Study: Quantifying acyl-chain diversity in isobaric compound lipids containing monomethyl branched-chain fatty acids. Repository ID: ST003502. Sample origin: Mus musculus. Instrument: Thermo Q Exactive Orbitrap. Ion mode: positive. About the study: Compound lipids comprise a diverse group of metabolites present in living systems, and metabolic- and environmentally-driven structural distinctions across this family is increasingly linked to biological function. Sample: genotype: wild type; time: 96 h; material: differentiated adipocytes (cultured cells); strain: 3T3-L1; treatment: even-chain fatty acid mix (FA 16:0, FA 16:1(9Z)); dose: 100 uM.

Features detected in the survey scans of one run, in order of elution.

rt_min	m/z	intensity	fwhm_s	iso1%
29.84	792.7069	3.9e5	3	-
29.88	862.8581	1.7e6	8	63
29.94	822.7537	3.5e6	5	54
29.94	848.7696	2.7e6	5	54
29.94	820.7385	2.6e6	5	50
29.94	850.7845	2.4e6	5	59
29.94	876.8009	1.1e6	5	69
29.94	808.7384	9.9e5	4	60
29.94	834.7540	9.8e5	5	58
29.94	818.7231	9.8e5	5	58
29.94	846.7542	9.2e5	5	59
29.94	794.7225	7.8e5	5	58
29.94	862.7869	6.9e5	5	66
29.94	874.7853	6.3e5	5	52
29.94	864.8004	5.7e5	5	56
29.94	810.7533	5.6e5	5	47
29.94	792.7070	5.2e5	5	61
29.94	796.7376	4.8e5	5	48
29.96	824.7683	1.9e6	5	46
29.96	836.7691	1.3e6	5	59
29.96	806.7230	6.3e5	5	57
29.96	956.9508	4.2e5	7	74
29.96	892.8314	4.1e5	4	48
29.97	976.9258	5.1e5	10	-
30.06	822.7534	4.3e6	2	50
30.06	820.7383	3.1e6	2	54
30.06	851.7885	1.7e6	2	-
30.06	836.7689	1.6e6	2	-
30.06	876.8008	1.4e6	2	-
30.06	834.7539	1.3e6	2	-
30.06	846.7538	1.2e6	2	64
30.06	808.7383	1.2e6	2	-
30.06	825.7724	1.1e6	2	-
30.06	794.7221	9.9e5	2	-
30.06	806.7228	7.3e5	2	-
30.06	875.7888	4.4e5	2	-
30.06	865.8038	4.2e5	2	-
30.10	820.7381	4.1e6	2	59
30.10	848.7693	4.0e6	2	54
30.10	850.7844	3.5e6	2	56
